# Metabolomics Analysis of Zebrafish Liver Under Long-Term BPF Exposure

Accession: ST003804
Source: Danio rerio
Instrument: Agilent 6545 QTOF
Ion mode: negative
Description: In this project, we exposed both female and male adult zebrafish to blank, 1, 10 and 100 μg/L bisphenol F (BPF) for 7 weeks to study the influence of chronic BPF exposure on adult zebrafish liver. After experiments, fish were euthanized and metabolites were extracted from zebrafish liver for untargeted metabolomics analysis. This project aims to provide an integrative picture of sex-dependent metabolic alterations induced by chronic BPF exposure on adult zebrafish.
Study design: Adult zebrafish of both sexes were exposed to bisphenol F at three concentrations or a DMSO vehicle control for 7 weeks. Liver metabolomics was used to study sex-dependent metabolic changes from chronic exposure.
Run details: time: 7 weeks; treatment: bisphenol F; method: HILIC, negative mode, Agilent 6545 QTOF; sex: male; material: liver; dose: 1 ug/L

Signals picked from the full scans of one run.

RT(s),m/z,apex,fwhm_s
298,226.0,4.2e2,10
300,157.1,3.5e2,33
304,163.0,4.0e2,7
306,143.1,4.0e2,26
307,71.0,3.2e2,14
307,229.1,3.2e2,20
309,237.1,3.9e2,27
310,161.0,3.1e2,9
311,220.1,4.1e2,6
312,189.0,3.8e2,13
312,336.9,3.8e2,19
313,88.0,3.9e2,6
314,187.1,3.6e2,5
314,131.0,3.2e2,6
318,111.0,3.6e2,36
318,105.9,3.6e2,29
320,293.2,3.7e2,17
320,169.1,3.5e2,23
322,222.1,4.3e2,7
328,140.1,4.2e2,25
330,190.0,4.4e2,44
333,101.0,3.9e2,74
333,85.0,3.0e2,24
335,101.1,2.5e2,10
336,87.0,4.2e2,53
336,402.0,3.7e2,5
337,560.9,3.8e2,51
337,123.9,3.1e2,17
347,206.0,3.3e2,18
347,157.1,3.2e2,24
347,157.1,3.0e2,28
348,111.0,4.1e2,19
348,117.0,3.6e2,17
349,215.1,4.2e2,27
349,105.9,3.8e2,26
349,360.0,3.7e2,21
349,201.0,3.5e2,22
350,293.2,4.4e2,15
350,189.0,4.0e2,25
350,229.0,3.2e2,16
351,353.1,3.7e2,15
351,181.0,3.2e2,7
351,282.0,2.9e2,8
351,417.2,2.4e2,11
352,173.0,2.8e2,16
353,237.1,3.3e2,16
353,362.0,3.2e2,10
354,123.9,3.1e2,11
355,107.0,4.1e2,9
355,473.2,2.9e2,12
356,95.0,2.8e2,10
358,172.0,3.8e2,4
358,199.0,3.5e2,4
369,501.0,4.1e2,5
370,256.1,4.0e2,6
379,572.1,3.8e2,6
380,560.9,3.1e2,23
381,157.1,3.1e2,15
382,165.0,3.5e2,28
383,105.9,3.8e2,28
384,121.0,2.9e2,23
385,103.0,3.2e2,9
388,293.2,4.3e2,24
389,143.1,4.0e2,82
390,167.0,3.9e2,6
393,159.0,2.9e2,9
396,89.0,4.4e2,25
396,101.0,3.8e2,48
397,87.0,4.1e2,30
397,221.1,3.8e2,18
397,173.0,3.1e2,12
398,446.2,4.2e2,5
398,281.1,3.4e2,4
400,171.0,3.5e2,15
407,258.0,3.8e2,5
407,272.1,3.7e2,4
408,152.5,4.0e2,4
410,969.2,4.4e2,7
410,382.6,4.4e2,6
411,121.0,3.2e2,14
414,321.1,3.5e2,5
416,145.0,3.6e2,8
417,560.9,2.7e2,13
421,224.0,3.5e2,7
422,115.1,3.8e2,9
422,114.0,2.7e2,5
424,157.1,3.5e2,30
425,182.1,4.4e2,6
429,85.0,3.2e2,14
430,351.0,3.2e2,5
439,177.0,3.0e2,7
440,239.0,4.3e2,5
441,160.0,3.9e2,5
444,190.0,4.2e2,4
444,135.0,3.1e2,4
446,115.1,3.8e2,61
446,425.1,3.6e2,14
446,560.9,3.6e2,9
446,443.1,3.5e2,14
448,179.1,4.0e2,17
455,222.0,3.6e2,8
456,254.9,3.7e2,11
461,143.1,3.5e2,59
478,403.0,3.6e2,7
482,209.0,3.6e2,15
483,85.0,2.9e2,20
485,143.9,3.5e2,15
488,348.9,2.7e2,4
489,129.0,3.4e2,4
490,121.0,2.9e2,8
491,250.0,3.0e2,5
493,372.0,4.3e2,7
497,157.1,3.1e2,9
502,96.0,4.2e2,20
503,143.1,2.7e2,11
506,85.0,2.5e2,13
507,189.0,3.6e2,10
510,483.0,3.6e2,11
513,167.0,3.6e2,9
521,238.9,3.8e2,4
521,276.9,2.8e2,5
522,336.8,4.2e2,4
522,156.9,3.7e2,5
529,244.9,2.9e2,4
530,85.0,4.4e2,10
540,143.1,3.4e2,14
556,97.0,3.1e2,13
557,81.0,3.7e2,29
561,302.1,3.5e2,4
565,85.0,2.8e2,7
573,97.0,3.7e2,27
575,191.0,2.4e2,21
579,166.1,2.7e2,10
581,121.0,2.7e2,10
590,143.1,2.7e2,14
591,81.0,3.0e2,10
592,97.0,3.5e2,13
596,232.9,4.4e2,132
598,560.9,2.9e2,38
599,115.1,3.4e2,10
599,81.0,3.2e2,25
602,238.9,3.5e2,8
604,191.0,3.3e2,14
611,174.0,3.7e2,61
616,97.0,3.7e2,19
620,115.1,2.7e2,10
621,97.0,4.2e2,31
621,191.0,3.4e2,5
621,143.1,2.5e2,7
622,107.9,2.8e2,16
624,85.0,2.2e2,9
639,191.0,2.8e2,7
650,560.9,3.3e2,56
651,293.2,3.8e2,261
651,81.0,2.8e2,7
657,143.1,2.8e2,13
659,174.0,3.2e2,36
662,97.0,3.3e2,11
689,81.0,3.3e2,12
698,116.9,3.2e2,19
709,116.9,3.1e2,17
711,143.1,2.4e2,9
713,81.0,3.1e2,17
713,154.9,2.8e2,12
715,97.0,3.1e2,22
716,89.0,3.2e2,13
719,107.9,3.2e2,12
738,115.1,2.9e2,8
739,143.1,2.5e2,9
746,81.0,3.4e2,23
753,339.9,3.0e2,23
757,250.0,2.7e2,15
772,89.0,4.0e2,69
774,123.9,2.5e2,9
776,81.0,3.2e2,14
777,339.9,2.5e2,11
787,115.1,3.8e2,20
792,339.9,2.8e2,12
824,115.1,2.9e2,11
830,234.9,4.0e2,41
830,89.0,3.8e2,46
844,337.9,2.8e2,7
853,133.0,3.4e2,8
862,293.2,3.0e2,9
873,96.0,3.0e2,10
877,133.0,2.9e2,22
887,96.0,3.2e2,12
896,81.0,2.4e2,7
899,293.2,3.0e2,16
901,123.9,2.5e2,6
909,293.2,2.7e2,5
910,115.1,2.7e2,4
911,77.0,3.8e2,78
923,293.2,3.0e2,22
965,325.0,3.4e2,5
966,445.0,3.3e2,16
966,183.0,3.3e2,40
966,491.0,3.1e2,6
975,103.0,3.3e2,21
975,491.0,3.2e2,37
979,325.0,3.5e2,17
983,95.0,3.0e2,12
984,265.0,3.4e2,7
998,85.0,2.8e2,6
999,325.0,2.9e2,7
1003,265.0,2.8e2,6
1013,85.0,3.5e2,12
1013,325.0,3.2e2,24
1026,196.0,3.2e2,24
1027,246.0,2.8e2,19
1031,95.0,2.5e2,10
1036,103.0,3.7e2,51
1045,183.0,2.4e2,15
1051,281.0,3.7e2,109
1054,491.0,3.3e2,33
1054,265.0,2.8e2,13
1058,246.0,3.8e2,17
1058,95.0,2.7e2,14
1073,183.0,2.5e2,17
1075,491.0,2.9e2,21
1077,85.0,3.4e2,39
1079,246.0,3.4e2,15
1087,281.0,4.2e2,11
1090,196.0,3.0e2,38
1100,246.0,3.1e2,21
1102,325.0,3.1e2,48
1103,281.0,3.5e2,13
1103,183.0,2.5e2,11
1108,491.0,2.9e2,33
1113,196.0,3.3e2,38
1119,281.0,3.2e2,32
1119,85.0,3.2e2,23
1129,103.0,3.5e2,41
1139,103.0,3.0e2,4
1144,85.0,3.2e2,13
1150,246.0,2.7e2,7
1152,196.0,3.2e2,16
1153,103.0,3.3e2,22
1153,265.0,2.7e2,11
1154,325.0,2.7e2,17
1158,95.0,3.4e2,9
1161,246.0,2.8e2,41
1166,85.0,3.4e2,21
1166,957.0,2.7e2,18
1168,196.0,3.0e2,13
1182,85.0,2.9e2,5
1185,196.0,3.1e2,6
1191,325.0,2.9e2,20
1191,129.0,2.9e2,7
1197,85.0,4.0e2,43
1197,491.0,3.0e2,48
1200,196.0,2.9e2,22
1220,957.0,3.0e2,13
1226,246.0,2.7e2,23
1236,85.0,3.4e2,14
1237,325.0,3.8e2,31
1241,95.0,3.7e2,34
1241,491.0,3.1e2,27
1263,491.0,3.5e2,30
1267,85.0,3.5e2,26
1276,325.0,2.9e2,24
1281,95.0,2.5e2,11
1285,196.0,3.1e2,15
1303,95.0,2.9e2,14
1304,491.0,3.5e2,47
1306,957.0,2.8e2,10
1308,246.0,3.1e2,54
1308,325.0,2.8e2,24
1328,196.0,3.7e2,19
1328,325.0,2.8e2,21
1331,246.0,3.2e2,12
1334,85.0,3.4e2,47
1340,281.0,3.8e2,261
1346,95.0,2.9e2,14
1347,491.0,2.5e2,12
1349,246.0,3.4e2,30
1357,183.0,3.0e2,8
1358,196.0,3.4e2,17
1358,325.0,2.9e2,14
1376,95.0,2.8e2,5
1401,265.0,2.4e2,10
1405,85.0,3.7e2,40
1416,495.0,2.5e2,9
1432,183.0,2.5e2,9
